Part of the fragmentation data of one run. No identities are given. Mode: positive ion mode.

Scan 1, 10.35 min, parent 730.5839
SMALL PEAKS: m/z 101.0695, 264.2704, 532.5092, 583.4019
MID-SIZE PEAKS: m/z 282.2788, 286.2774, 551.5247, 568.5345, 569.5333, 727.4756, 727.9797, 728.5209
BIG PEAKS: m/z 184.0739, 550.5202

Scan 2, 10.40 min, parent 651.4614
SMALL PEAKS: m/z 241.1961, 259.2039, 315.1964, 316.1961, 317.2084, 318.2156, 337.2773, 339.2926, 371.2243, 372.2234, 373.2364, 648.4971, 649.5050
BIG PEAKS: m/z 651.4606

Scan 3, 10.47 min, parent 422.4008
SMALL PEAKS: m/z 134.0970, 153.1154
MID-SIZE PEAKS: m/z 96.0441, 139.1085, 170.1155, 306.3158, 307.3242, 325.3285, 349.3312, 405.3956, 406.4080
BIG PEAKS: m/z 324.3267, 348.3284, 422.3996

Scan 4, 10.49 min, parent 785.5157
SMALL PEAKS: m/z 164.0066, 185.0774, 533.3256, 597.4838, 598.4938, 627.5481, 628.5334, 643.5330, 644.5326, 762.5104, 763.0085, 782.4761
MID-SIZE PEAKS: m/z 184.0732
BIG PEAKS: m/z 785.5160

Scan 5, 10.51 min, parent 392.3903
SMALL PEAKS: m/z 80.0509, 150.1274, 151.1341, 305.3052, 318.3129, 332.3383, 364.3931
MID-SIZE PEAKS: m/z 168.1397, 304.3015
BIG PEAKS: m/z 392.3897

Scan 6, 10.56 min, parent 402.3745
SMALL PEAKS: m/z 105.0720, 119.0840, 332.3282, 400.3185
MID-SIZE PEAKS: m/z 132.0818, 151.0943
BIG PEAKS: m/z 150.0907, 402.3718

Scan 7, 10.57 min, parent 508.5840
SMALL PEAKS: m/z 282.3173
BIG PEAKS: m/z 508.5830

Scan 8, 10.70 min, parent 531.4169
SMALL PEAKS: m/z 102.0721, 207.1007, 432.3549
MID-SIZE PEAKS: m/z 167.0715, 431.3546
BIG PEAKS: m/z 101.0711

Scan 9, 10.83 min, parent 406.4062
SMALL PEAKS: m/z 80.0510, 164.1430, 308.3331, 333.3319, 388.3955, 389.4056
MID-SIZE PEAKS: m/z 154.1216, 332.3311
BIG PEAKS: m/z 406.4050

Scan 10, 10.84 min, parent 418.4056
SMALL PEAKS: m/z 107.0881, 133.1024, 134.1066, 150.0670, 153.0546, 166.1195, 358.3506, 386.3814, 400.3983, 401.3963, 402.4085, 416.3627
MID-SIZE PEAKS: m/z 151.0753
BIG PEAKS: m/z 418.4051

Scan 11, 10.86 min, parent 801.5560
SMALL PEAKS: m/z 185.0777, 799.4818
MID-SIZE PEAKS: m/z 801.5550
BIG PEAKS: m/z 184.0736

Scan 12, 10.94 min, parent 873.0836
SMALL PEAKS: m/z 87.0448, 99.0799, 279.1823, 345.2158, 475.2845, 533.3380, 591.3773, 595.4669, 597.4912, 599.4950, 649.4106, 707.4561, 765.4932
BIG PEAKS: m/z 873.0811

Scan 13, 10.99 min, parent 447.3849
SMALL PEAKS: m/z 107.0876, 163.1105
MID-SIZE PEAKS: m/z 135.0813, 139.0742, 149.0980, 163.0745, 166.0939, 177.0916, 181.0846, 429.3765, 430.3735, 445.2370, 447.3786
BIG PEAKS: m/z 165.0910

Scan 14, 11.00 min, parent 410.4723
SMALL PEAKS: m/z 85.0997, 97.1016, 184.1686
MID-SIZE PEAKS: m/z 156.1388
BIG PEAKS: m/z 408.4206, 410.4737

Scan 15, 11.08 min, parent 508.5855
SMALL PEAKS: m/z 254.2810, 258.2818, 270.3177, 338.3426, 492.5105, 492.5498
BIG PEAKS: m/z 508.5810

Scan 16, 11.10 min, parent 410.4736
SMALL PEAKS: m/z 71.0868, 135.1140, 152.1416, 156.1405, 186.2214, 187.1897, 214.2176, 242.2493, 242.2823, 334.3472
MID-SIZE PEAKS: m/z 408.4225
BIG PEAKS: m/z 410.4729

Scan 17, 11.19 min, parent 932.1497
SMALL PEAKS: m/z 186.1259, 447.2867, 679.4757, 911.6193, 930.5406, 930.6124
BIG PEAKS: m/z 932.1475

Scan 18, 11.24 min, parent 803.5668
SMALL PEAKS: m/z 146.9777, 185.0751, 522.3110, 523.3281, 620.4672, 744.4668, 800.4449, 800.4938, 800.5483, 801.4858, 801.5880
MID-SIZE PEAKS: m/z 521.3109
BIG PEAKS: m/z 184.0736, 803.5652

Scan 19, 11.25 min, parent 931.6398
SMALL PEAKS: m/z 117.0916, 175.1315, 417.2500, 447.2872, 475.2830, 533.3356, 591.3716, 597.4941, 707.4570, 737.5205, 762.5057, 928.1563, 928.6436
BIG PEAKS: m/z 931.6425

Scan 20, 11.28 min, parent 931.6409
SMALL PEAKS: m/z 157.1247, 200.1235, 417.2528, 475.2858, 533.3316, 591.3704, 649.4117, 765.4888, 928.1349
BIG PEAKS: m/z 931.6318

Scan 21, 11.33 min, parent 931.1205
SMALL PEAKS: m/z 533.3354, 591.3765, 908.1291, 928.6562
BIG PEAKS: m/z 931.1200

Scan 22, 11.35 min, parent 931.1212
SMALL PEAKS: m/z 417.2437, 475.2762, 591.3796, 649.4094
BIG PEAKS: m/z 931.1200

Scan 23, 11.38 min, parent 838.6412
SMALL PEAKS: m/z 835.5974
BIG PEAKS: m/z 838.6390

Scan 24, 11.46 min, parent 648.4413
SMALL PEAKS: m/z 273.1957, 409.2725, 447.2925, 496.8370, 533.3256, 645.5050
BIG PEAKS: m/z 648.4395

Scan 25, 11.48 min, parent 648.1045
SMALL PEAKS: m/z 380.2594, 429.2869, 447.3058, 467.3141, 632.0839, 645.5059
BIG PEAKS: m/z 648.1075

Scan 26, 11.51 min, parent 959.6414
SMALL PEAKS: m/z 117.0903, 157.1242, 475.2847, 533.3276, 591.3889, 649.4216, 707.4449, 765.5012, 875.5911, 881.5841, 946.6899, 957.1647, 957.6769
BIG PEAKS: m/z 959.6404

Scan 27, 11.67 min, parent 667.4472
SMALL PEAKS: m/z 311.2918, 651.7819
MID-SIZE PEAKS: m/z 665.5272
BIG PEAKS: m/z 667.4504

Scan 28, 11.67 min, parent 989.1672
SMALL PEAKS: m/z 157.1219, 417.2474
BIG PEAKS: m/z 989.1641

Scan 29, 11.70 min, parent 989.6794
SMALL PEAKS: m/z 157.1236, 533.3353, 987.7119
BIG PEAKS: m/z 989.6782

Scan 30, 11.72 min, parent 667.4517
MID-SIZE PEAKS: m/z 665.5180
BIG PEAKS: m/z 667.4507

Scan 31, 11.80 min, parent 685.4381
BIG PEAKS: m/z 685.4374

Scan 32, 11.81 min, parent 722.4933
SMALL PEAKS: m/z 553.3347, 609.4012, 665.4632
MID-SIZE PEAKS: m/z 439.2034, 495.2672, 496.2697, 552.3346, 608.3951, 664.4595, 686.4410
BIG PEAKS: m/z 551.3301, 607.3920, 663.4558, 685.4376

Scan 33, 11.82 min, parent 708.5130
SMALL PEAKS: m/z 553.3343
MID-SIZE PEAKS: m/z 439.2026, 496.2702, 552.3326, 608.3967, 609.4006, 664.4600, 665.4600
BIG PEAKS: m/z 495.2679, 551.3313, 607.3939, 663.4566

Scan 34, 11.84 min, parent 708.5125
SMALL PEAKS: m/z 440.2079, 553.3417, 609.4034, 665.4593
MID-SIZE PEAKS: m/z 439.2020, 496.2710, 552.3348, 608.3962, 664.4600
BIG PEAKS: m/z 495.2678, 551.3295, 607.3920, 663.4539

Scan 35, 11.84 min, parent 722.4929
SMALL PEAKS: m/z 439.2031, 553.3367, 609.3949, 665.4610
MID-SIZE PEAKS: m/z 496.2705, 552.3337, 608.3964, 664.4596, 686.4399
BIG PEAKS: m/z 495.2673, 551.3295, 607.3922, 663.4542, 685.4362

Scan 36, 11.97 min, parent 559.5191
SMALL PEAKS: m/z 515.3212
BIG PEAKS: m/z 559.5179

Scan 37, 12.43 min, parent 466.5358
SMALL PEAKS: m/z 242.2884
BIG PEAKS: m/z 466.5351

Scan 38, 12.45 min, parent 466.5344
SMALL PEAKS: m/z 242.2387, 242.2820, 270.2794
BIG PEAKS: m/z 466.5322

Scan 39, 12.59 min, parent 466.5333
SMALL PEAKS: m/z 85.0999, 214.2142, 214.2543, 228.2310, 242.2466, 242.2854, 256.2650, 270.2798, 270.3153
BIG PEAKS: m/z 466.5327

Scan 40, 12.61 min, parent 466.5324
SMALL PEAKS: m/z 71.0874, 214.2145, 228.2335, 242.2484, 242.2885, 243.2537, 256.2631, 270.2777, 270.3169, 298.3114
BIG PEAKS: m/z 466.5320

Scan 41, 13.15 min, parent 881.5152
SMALL PEAKS: m/z 284.0220, 287.9920, 600.5037, 621.4832, 878.4832
MID-SIZE PEAKS: m/z 305.0002, 599.5026, 881.5107
BIG PEAKS: m/z 283.0184, 286.9902, 879.4969

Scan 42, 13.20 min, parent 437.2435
MID-SIZE PEAKS: m/z 81.0701, 184.0751, 228.9811, 238.9597, 280.9769, 335.0063, 337.2037
BIG PEAKS: m/z 136.9295, 154.9419, 172.9529, 190.9621, 256.9721, 298.9848, 316.9970

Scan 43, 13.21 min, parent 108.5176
MID-SIZE PEAKS: m/z 102.9568
BIG PEAKS: m/z 57.9378, 97.0097, 101.9504, 106.0145

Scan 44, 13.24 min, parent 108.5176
MID-SIZE PEAKS: m/z 57.9378, 72.9387, 100.9481, 101.9486
BIG PEAKS: m/z 90.9481, 97.0101, 99.9481

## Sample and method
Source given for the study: food metagenome
Mass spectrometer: maXis
Setting: food
Food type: Pine_nuts_Pignolias
Material: pine nut, Trader Joe's; dry toasted
Method: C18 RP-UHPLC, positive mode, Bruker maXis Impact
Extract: ethanol
Project: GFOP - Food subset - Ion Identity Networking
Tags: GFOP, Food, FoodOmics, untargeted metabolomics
